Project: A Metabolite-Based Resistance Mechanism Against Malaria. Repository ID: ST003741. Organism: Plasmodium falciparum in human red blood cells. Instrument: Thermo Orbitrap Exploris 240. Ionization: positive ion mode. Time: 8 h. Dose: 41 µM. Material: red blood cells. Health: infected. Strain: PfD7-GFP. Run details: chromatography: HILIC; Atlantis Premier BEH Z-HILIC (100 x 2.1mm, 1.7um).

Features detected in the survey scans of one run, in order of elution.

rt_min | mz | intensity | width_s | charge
15.23 | 846.775 | 1.5e5 | 16 | -
15.23 | 896.468 | 1.3e5 | 18 | -
15.23 | 896.409 | 1.2e5 | 9 | -
15.23 | 892.411 | 1.1e5 | 12 | -
15.23 | 843.165 | 9.6e4 | 34 | -
15.23 | 838.385 | 9.4e4 | 17 | -
15.23 | 839.608 | 8.6e4 | 9 | -
15.23 | 857.969 | 8.4e4 | 16 | -
15.23 | 893.818 | 7.8e4 | 6 | -
15.23 | 839.333 | 6.5e4 | 18 | -
15.25 | 759.702 | 2.7e5 | 5 | -
15.25 | 74.097 | 1.9e5 | 6 | -
15.25 | 888.291 | 8.5e4 | 8 | -
15.25 | 832.271 | 6.5e4 | 16 | -
15.25 | 838.553 | 5.4e4 | 8 | -
15.26 | 891.704 | 1.4e5 | 6 | -
15.26 | 850.169 | 1.1e5 | 15 | -
15.26 | 796.475 | 1.1e5 | 6 | -
15.26 | 723.145 | 1.1e5 | 7 | -
15.26 | 798.051 | 1.0e5 | 16 | -
15.26 | 891.824 | 9.1e4 | 10 | -
15.26 | 794.630 | 9.0e4 | 10 | -
15.26 | 798.840 | 7.8e4 | 10 | -
15.26 | 802.261 | 6.9e4 | 6 | -
15.26 | 567.062 | 6.7e4 | 6 | -
15.26 | 845.718 | 6.0e4 | 26 | -
15.28 | 405.009 | 4.1e5 | 8 | -
15.28 | 589.043 | 2.2e5 | 9 | -
15.28 | 797.475 | 2.1e5 | 15 | -
15.28 | 422.035 | 1.9e5 | 8 | -
15.28 | 721.431 | 1.5e5 | 22 | -
15.28 | 797.528 | 1.4e5 | 18 | -
15.28 | 844.165 | 1.1e5 | 18 | 2
15.28 | 802.472 | 9.7e4 | 17 | -
15.28 | 844.943 | 8.8e4 | 7 | -
15.28 | 758.450 | 8.7e4 | 5 | -
15.28 | 846.608 | 7.6e4 | 7 | -
15.28 | 797.843 | 7.3e4 | 6 | -
15.29 | 759.151 | 1.8e5 | 18 | -
15.29 | 843.111 | 1.4e5 | 8 | -
15.29 | 797.684 | 8.0e4 | 25 | -
15.29 | 887.468 | 6.9e4 | 6 | -
15.29 | 611.025 | 6.8e4 | 8 | -
15.31 | 758.601 | 1.7e5 | 9 | -
15.31 | 896.585 | 1.1e5 | 6 | -
15.31 | 895.524 | 1.1e5 | 10 | -
15.31 | 796.263 | 1.0e5 | 32 | -
15.31 | 797.789 | 8.9e4 | 24 | -
15.31 | 892.762 | 8.1e4 | 12 | -
15.31 | 800.580 | 7.3e4 | 8 | -
15.31 | 839.443 | 6.7e4 | 6 | -
15.31 | 143.997 | 6.1e4 | 103 | -
15.31 | 151.035 | 5.5e4 | 15 | -
15.32 | 759.502 | 3.9e5 | 7 | -
15.32 | 194.117 | 3.4e5 | 14 | -
15.32 | 799.633 | 2.2e5 | 6 | -
15.32 | 890.351 | 1.4e5 | 12 | -
15.32 | 802.367 | 1.3e5 | 8 | -
15.32 | 840.778 | 1.2e5 | 15 | -
15.32 | 894.231 | 1.2e5 | 9 | -
15.32 | 805.476 | 1.2e5 | 15 | -
15.32 | 896.702 | 1.0e5 | 15 | -
15.32 | 887.292 | 9.0e4 | 21 | -
15.32 | 293.189 | 7.7e4 | 7 | -
15.32 | 721.478 | 6.7e4 | 9 | -
15.32 | 895.407 | 6.3e4 | 12 | -
15.32 | 849.277 | 5.8e4 | 8 | -
15.32 | 846.165 | 5.3e4 | 9 | -
15.34 | 757.101 | 3.4e5 | 6 | -
15.34 | 798.421 | 1.4e5 | 7 | -
15.34 | 800.419 | 1.4e5 | 6 | -
15.34 | 885.409 | 9.3e4 | 6 | -
15.34 | 759.049 | 7.9e4 | 7 | -
15.34 | 850.448 | 6.0e4 | 5 | -
15.35 | 759.652 | 2.2e5 | 13 | -
15.35 | 885.632 | 9.8e4 | 17 | -
15.35 | 721.048 | 8.3e4 | 7 | -
15.35 | 891.766 | 7.7e4 | 5 | -
15.35 | 800.473 | 7.6e4 | 15 | -
15.35 | 758.050 | 7.5e4 | 6 | -
15.37 | 798.157 | 1.5e5 | 6 | -
15.37 | 802.420 | 9.2e4 | 28 | -
15.37 | 839.662 | 8.4e4 | 13 | -
15.39 | 723.336 | 1.5e5 | 16 | -
15.39 | 838.053 | 1.4e5 | 8 | -
15.39 | 802.155 | 1.2e5 | 7 | -
15.39 | 838.219 | 1.1e5 | 11 | -
15.39 | 796.052 | 1.0e5 | 7 | -
15.39 | 842.999 | 1.0e5 | 12 | -
15.39 | 795.473 | 9.3e4 | 12 | -
15.39 | 797.895 | 8.0e4 | 11 | -
15.39 | 850.278 | 7.4e4 | 6 | -
15.40 | 841.943 | 1.0e5 | 26 | -
15.40 | 779.244 | 8.8e4 | 15 | -
15.40 | 846.441 | 8.5e4 | 12 | -
15.40 | 714.558 | 8.4e4 | 18 | -
15.40 | 793.839 | 8.0e4 | 18 | -
15.40 | 840.888 | 6.7e4 | 8 | -
15.42 | 844.608 | 1.8e5 | 39 | -
15.42 | 759.999 | 1.0e5 | 14 | -
15.42 | 889.645 | 1.0e5 | 32 | -
15.42 | 804.577 | 1.0e5 | 7 | -
15.42 | 797.737 | 1.0e5 | 6 | -
15.42 | 797.580 | 9.5e4 | 11 | -
15.42 | 758.551 | 8.0e4 | 9 | -
15.43 | 893.117 | 2.1e5 | 11 | -
15.43 | 839.109 | 1.2e5 | 7 | -
15.43 | 858.169 | 1.0e5 | 6 | -
15.43 | 845.055 | 8.5e4 | 7 | -
15.43 | 296.029 | 7.4e4 | 9 | -
15.45 | 891.585 | 1.0e5 | 13 | -
15.45 | 760.098 | 1.0e5 | 17 | -
15.45 | 885.688 | 1.0e5 | 17 | -
15.45 | 894.467 | 9.8e4 | 20 | -
15.45 | 891.469 | 9.7e4 | 14 | -
15.45 | 887.408 | 9.4e4 | 25 | -
15.45 | 887.112 | 9.3e4 | 13 | -
15.45 | 847.219 | 8.2e4 | 6 | -
15.45 | 845.107 | 7.4e4 | 11 | -
15.45 | 890.177 | 7.3e4 | 9 | -
15.46 | 721.144 | 1.5e5 | 27 | 3
15.46 | 799.737 | 1.4e5 | 12 | -
15.46 | 794.682 | 1.3e5 | 10 | -
15.46 | 756.401 | 1.1e5 | 6 | -
15.46 | 804.314 | 9.7e4 | 15 | -
15.46 | 892.880 | 9.7e4 | 20 | -
15.46 | 839.886 | 8.1e4 | 7 | -
15.46 | 368.219 | 7.4e4 | 37 | -
15.46 | 892.645 | 7.2e4 | 9 | -
15.46 | 847.442 | 5.6e4 | 6 | -
15.48 | 125.986 | 3.4e5 | 245 | -
15.48 | 799.945 | 1.9e5 | 17 | -
15.48 | 888.173 | 1.1e5 | 7 | -
15.48 | 839.720 | 1.1e5 | 8 | -
15.48 | 760.148 | 1.1e5 | 7 | -
15.48 | 891.705 | 8.5e4 | 15 | -
15.48 | 756.600 | 7.9e4 | 16 | -
15.48 | 250.177 | 7.5e4 | 38 | -
15.48 | 885.853 | 6.2e4 | 8 | -
15.48 | 223.988 | 5.5e4 | 87 | -
15.49 | 892.293 | 1.4e5 | 4 | -
15.49 | 723.145 | 1.2e5 | 9 | -
15.49 | 842.944 | 1.1e5 | 14 | -
15.49 | 794.841 | 1.0e5 | 9 | -
15.49 | 850.391 | 9.9e4 | 17 | -
15.49 | 847.886 | 8.2e4 | 12 | -
15.51 | 842.554 | 1.8e5 | 8 | -
15.51 | 838.887 | 1.4e5 | 18 | -
15.51 | 802.472 | 1.3e5 | 8 | -
15.51 | 796.368 | 1.2e5 | 21 | -
15.51 | 793.895 | 8.0e4 | 6 | -
15.51 | 794.261 | 6.7e4 | 10 | -
15.52 | 799.891 | 1.6e5 | 5 | -
15.52 | 844.831 | 1.5e5 | 15 | -
15.52 | 892.176 | 1.5e5 | 6 | -
15.52 | 892.234 | 1.5e5 | 16 | -
15.52 | 893.936 | 1.3e5 | 7 | -
15.52 | 805.687 | 1.3e5 | 8 | -
15.52 | 797.631 | 1.2e5 | 10 | -
15.52 | 758.751 | 1.1e5 | 8 | -
15.52 | 857.067 | 1.0e5 | 16 | -
15.52 | 839.499 | 9.8e4 | 6 | -
15.52 | 850.162 | 9.2e4 | 7 | -
15.52 | 846.060 | 9.2e4 | 14 | -
15.52 | 758.849 | 8.5e4 | 6 | -
15.52 | 840.833 | 7.4e4 | 17 | -
15.52 | 898.294 | 7.0e4 | 9 | -
15.52 | 887.174 | 6.6e4 | 8 | -
15.54 | 74.097 | 1.4e5 | 13 | -
15.54 | 837.997 | 1.3e5 | 21 | -
15.54 | 845.000 | 1.2e5 | 13 | -
15.54 | 760.049 | 1.0e5 | 17 | -
15.54 | 838.330 | 8.4e4 | 13 | -
15.54 | 892.704 | 7.7e4 | 8 | -
15.54 | 800.631 | 7.6e4 | 8 | -
15.54 | 795.316 | 7.5e4 | 6 | -
15.54 | 888.526 | 6.9e4 | 11 | -
15.54 | 186.221 | 5.8e4 | 6 | -
15.54 | 838.442 | 5.4e4 | 11 | 3
15.55 | 171.149 | 2.9e5 | 380 | -
15.55 | 842.166 | 1.4e5 | 17 | -
15.55 | 805.529 | 1.2e5 | 9 | -
15.55 | 210.110 | 1.1e5 | 29 | -
15.55 | 845.775 | 1.1e5 | 14 | -
15.55 | 723.097 | 1.0e5 | 19 | -
15.55 | 801.471 | 1.0e5 | 5 | -
15.55 | 857.970 | 9.2e4 | 18 | -
15.55 | 794.050 | 9.0e4 | 7 | -
15.57 | 892.469 | 1.1e5 | 30 | -
15.57 | 797.843 | 1.1e5 | 21 | -
15.57 | 885.465 | 9.8e4 | 13 | -
15.57 | 793.524 | 8.5e4 | 7 | -
15.57 | 352.245 | 7.8e4 | 17 | -
15.57 | 849.775 | 7.6e4 | 7 | -
15.58 | 797.895 | 2.0e5 | 5 | -
15.58 | 891.882 | 1.2e5 | 15 | -
15.58 | 797.684 | 1.2e5 | 9 | -
15.58 | 846.607 | 1.2e5 | 6 | 2
15.58 | 796.053 | 1.1e5 | 8 | -
15.58 | 714.976 | 9.9e4 | 12 | -
15.58 | 891.410 | 9.7e4 | 10 | -
15.58 | 896.996 | 9.2e4 | 11 | -
15.58 | 845.662 | 8.4e4 | 17 | -
15.58 | 756.449 | 7.5e4 | 8 | -
15.58 | 837.829 | 6.7e4 | 10 | -
15.58 | 186.986 | 6.1e4 | 40 | -
15.58 | 895.350 | 5.9e4 | 10 | -
15.60 | 843.111 | 2.4e5 | 4 | -
15.60 | 799.000 | 1.7e5 | 21 | -
15.60 | 885.521 | 1.6e5 | 6 | -
15.60 | 841.834 | 1.5e5 | 9 | -
15.60 | 756.700 | 9.3e4 | 10 | -
15.62 | 798.263 | 1.8e5 | 21 | -
15.62 | 892.530 | 1.4e5 | 11 | -
15.62 | 850.503 | 1.0e5 | 18 | -
15.62 | 840.109 | 9.5e4 | 24 | -
15.62 | 882.522 | 9.5e4 | 4 | -
15.62 | 837.108 | 8.2e4 | 10 | -
15.63 | 321.700 | 3.6e5 | 8 | 2
15.63 | 846.664 | 2.2e5 | 6 | -
15.63 | 888.233 | 1.6e5 | 13 | -
15.63 | 802.208 | 1.4e5 | 6 | -
15.63 | 887.291 | 1.2e5 | 8 | -
15.63 | 850.336 | 1.1e5 | 12 | -
15.63 | 889.468 | 1.1e5 | 6 | -
15.63 | 888.881 | 1.0e5 | 7 | -
15.63 | 845.831 | 9.4e4 | 7 | -
15.63 | 837.276 | 8.0e4 | 9 | -
15.65 | 796.209 | 2.6e5 | 13 | -
15.65 | 842.499 | 2.2e5 | 11 | -
15.65 | 797.947 | 1.7e5 | 7 | -
15.65 | 839.280 | 1.4e5 | 6 | -
15.65 | 838.108 | 1.1e5 | 21 | 2
15.65 | 799.790 | 9.6e4 | 37 | -
15.65 | 839.332 | 6.6e4 | 15 | -
15.65 | 642.392 | 6.4e4 | 6 | -
15.65 | 124.039 | 5.9e4 | 6 | -
15.66 | 838.887 | 2.5e5 | 22 | -
15.66 | 841.944 | 1.6e5 | 17 | -
15.66 | 757.701 | 1.1e5 | 16 | -
15.66 | 896.408 | 1.0e5 | 15 | -
15.66 | 832.271 | 9.8e4 | 11 | -
15.66 | 802.525 | 9.7e4 | 7 | -
15.66 | 796.683 | 9.4e4 | 13 | -
15.66 | 851.387 | 6.0e4 | 9 | -
15.68 | 298.187 | 4.3e5 | 8 | -
15.68 | 723.527 | 1.7e5 | 12 | -
15.68 | 844.720 | 1.7e5 | 18 | -
15.68 | 798.105 | 1.6e5 | 31 | -
15.68 | 798.736 | 1.4e5 | 9 | -
15.68 | 888.351 | 8.2e4 | 24 | -
15.69 | 487.213 | 1.5e5 | 6 | -
15.69 | 896.644 | 1.4e5 | 11 | -
15.69 | 842.944 | 1.4e5 | 7 | -
15.69 | 798.684 | 1.3e5 | 22 | -
15.69 | 896.348 | 1.2e5 | 12 | -
15.69 | 844.943 | 1.2e5 | 14 | -
15.69 | 799.840 | 1.1e5 | 13 | -
15.69 | 758.651 | 1.0e5 | 18 | -
15.71 | 842.388 | 2.1e5 | 10 | -
15.71 | 891.526 | 1.6e5 | 14 | -
15.71 | 802.260 | 1.6e5 | 9 | -
15.71 | 891.411 | 1.4e5 | 12 | -
15.71 | 847.160 | 1.3e5 | 9 | -
15.71 | 892.587 | 1.1e5 | 21 | -
15.71 | 805.424 | 1.1e5 | 10 | -
15.71 | 838.275 | 1.1e5 | 13 | -
15.72 | 68.129 | 3.9e5 | 5 | -
15.72 | 799.996 | 2.1e5 | 7 | -
15.72 | 758.002 | 1.3e5 | 9 | -
15.72 | 893.821 | 1.2e5 | 12 | -
15.72 | 794.684 | 9.9e4 | 7 | -
15.74 | 842.777 | 3.3e5 | 14 | -
15.74 | 723.383 | 3.2e5 | 8 | -
15.74 | 889.764 | 2.7e5 | 5 | -
15.74 | 893.530 | 2.5e5 | 10 | -
15.74 | 800.474 | 2.0e5 | 5 | -
15.74 | 894.408 | 1.9e5 | 18 | -
15.74 | 758.550 | 1.8e5 | 9 | -
15.74 | 796.316 | 1.6e5 | 14 | -
15.74 | 800.420 | 1.4e5 | 9 | -
15.74 | 847.553 | 1.1e5 | 13 | -
15.74 | 793.945 | 1.0e5 | 10 | -
15.74 | 895.703 | 1.0e5 | 15 | -
15.74 | 93.488 | 9.0e4 | 63 | -
15.74 | 794.472 | 8.9e4 | 7 | -
15.74 | 849.329 | 7.3e4 | 7 | -
15.75 | 723.288 | 3.6e5 | 10 | -
15.75 | 893.879 | 2.2e5 | 19 | -
15.75 | 797.633 | 1.7e5 | 8 | -
15.75 | 887.349 | 1.7e5 | 14 | -
15.77 | 759.251 | 4.2e5 | 7 | -
15.77 | 843.945 | 3.9e5 | 19 | -
15.77 | 840.944 | 3.2e5 | 8 | -
15.77 | 846.166 | 2.0e5 | 3 | 1
15.77 | 779.973 | 1.9e5 | 24 | -
15.77 | 887.997 | 1.8e5 | 18 | -
15.77 | 888.056 | 1.8e5 | 12 | -
15.77 | 850.280 | 1.6e5 | 13 | -
15.77 | 669.078 | 1.5e5 | 15 | -
15.77 | 846.942 | 1.5e5 | 13 | 2
15.77 | 885.466 | 1.5e5 | 7 | -
15.77 | 759.802 | 1.4e5 | 11 | -
15.77 | 842.833 | 1.4e5 | 26 | -
15.77 | 714.475 | 1.3e5 | 10 | -
15.77 | 846.997 | 1.1e5 | 12 | -
15.77 | 888.293 | 1.0e5 | 8 | -
15.78 | 779.427 | 5.4e5 | 14 | -
15.78 | 893.117 | 4.7e5 | 12 | -
15.78 | 779.791 | 4.4e5 | 15 | -
15.78 | 891.236 | 4.3e5 | 10 | -
15.78 | 797.423 | 4.0e5 | 5 | -
15.78 | 838.831 | 3.0e5 | 10 | -
15.78 | 888.115 | 2.6e5 | 6 | -
15.78 | 843.277 | 2.6e5 | 11 | -
15.78 | 723.144 | 2.5e5 | 13 | -
15.78 | 759.702 | 2.4e5 | 9 | -
15.78 | 779.244 | 2.4e5 | 12 | -
15.78 | 714.558 | 2.4e5 | 10 | -
15.78 | 840.722 | 2.4e5 | 9 | -
15.78 | 170.117 | 2.3e5 | 61 | -
15.78 | 779.882 | 2.3e5 | 18 | -
15.78 | 800.261 | 2.1e5 | 8 | -
15.78 | 723.431 | 2.1e5 | 49 | -
15.78 | 885.578 | 1.9e5 | 14 | -
15.78 | 796.368 | 1.9e5 | 12 | -
15.78 | 838.165 | 1.8e5 | 7 | -
15.78 | 758.501 | 1.6e5 | 16 | 2
15.78 | 889.587 | 1.6e5 | 40 | -
15.78 | 188.128 | 1.5e5 | 68 | -
15.78 | 796.475 | 1.5e5 | 17 | -
15.78 | 714.893 | 1.3e5 | 18 | -
15.78 | 203.223 | 1.3e5 | 29 | -
15.78 | 805.740 | 1.2e5 | 10 | -
15.78 | 794.104 | 8.5e4 | 7 | -
15.80 | 893.177 | 5.3e5 | 15 | 1
15.80 | 307.083 | 4.6e5 | 6 | -
15.80 | 840.387 | 3.8e5 | 42 | -
15.80 | 840.333 | 3.6e5 | 6 | 3
15.80 | 891.588 | 2.7e5 | 14 | -
15.80 | 723.192 | 2.7e5 | 18 | -
15.80 | 889.704 | 2.6e5 | 9 | -
15.80 | 798.052 | 2.6e5 | 7 | -
15.80 | 896.291 | 2.5e5 | 14 | -
15.80 | 68.241 | 2.5e5 | 7 | -
15.80 | 800.050 | 2.3e5 | 13 | -
15.80 | 308.091 | 2.1e5 | 6 | -
15.80 | 798.001 | 2.1e5 | 23 | -
15.80 | 844.888 | 2.1e5 | 10 | -
15.80 | 757.701 | 1.9e5 | 14 | -
15.80 | 850.225 | 1.7e5 | 13 | -
15.80 | 795.315 | 1.6e5 | 14 | -
15.80 | 844.999 | 1.6e5 | 11 | -
15.80 | 888.352 | 1.5e5 | 6 | -
15.80 | 794.577 | 1.4e5 | 16 | -
15.80 | 882.521 | 1.3e5 | 5 | -
15.80 | 796.527 | 1.3e5 | 7 | -
15.80 | 837.998 | 1.3e5 | 28 | 3
15.80 | 632.132 | 1.2e5 | 7 | -
15.80 | 93.482 | 9.6e4 | 70 | -
15.81 | 841.724 | 5.0e5 | 32 | -
15.81 | 779.700 | 4.7e5 | 18 | -
15.81 | 503.318 | 4.5e5 | 6 | 1
15.81 | 779.335 | 3.3e5 | 16 | -
15.81 | 721.192 | 3.1e5 | 18 | -
15.81 | 891.293 | 2.9e5 | 7 | -
15.81 | 842.112 | 2.7e5 | 7 | -
15.81 | 840.277 | 2.4e5 | 10 | -
15.81 | 843.222 | 2.3e5 | 6 | -
15.81 | 714.642 | 2.2e5 | 8 | -
15.81 | 794.525 | 2.1e5 | 6 | -
15.81 | 802.472 | 1.8e5 | 8 | -
15.81 | 896.525 | 1.8e5 | 33 | -
15.81 | 890.351 | 1.8e5 | 53 | -
15.81 | 794.947 | 1.8e5 | 19 | -
15.81 | 843.056 | 1.8e5 | 10 | -
15.81 | 846.112 | 1.7e5 | 10 | -
15.81 | 714.809 | 1.7e5 | 53 | -
15.81 | 666.070 | 1.6e5 | 13 | -
15.81 | 839.054 | 1.6e5 | 13 | -
15.81 | 794.050 | 1.5e5 | 10 | -
15.81 | 837.215 | 1.4e5 | 13 | -
15.81 | 477.251 | 1.0e5 | 8 | -
15.81 | 888.998 | 1.0e5 | 17 | -
15.81 | 858.336 | 8.7e4 | 9 | -
15.83 | 843.444 | 5.5e5 | 19 | -
15.83 | 799.685 | 3.9e5 | 10 | -
15.83 | 891.177 | 3.8e5 | 17 | -
15.83 | 893.412 | 3.8e5 | 16 | -
15.83 | 892.940 | 3.6e5 | 6 | -
15.83 | 797.528 | 3.6e5 | 8 | -
15.83 | 714.725 | 3.2e5 | 10 | -
15.83 | 759.652 | 2.9e5 | 19 | -
15.83 | 887.291 | 2.8e5 | 8 | -
15.83 | 893.588 | 2.7e5 | 16 | -
15.83 | 857.068 | 2.2e5 | 11 | 1
15.83 | 846.719 | 2.1e5 | 11 | -
15.83 | 797.579 | 2.1e5 | 16 | -
15.83 | 894.114 | 1.9e5 | 20 | -
15.83 | 802.208 | 1.9e5 | 14 | -
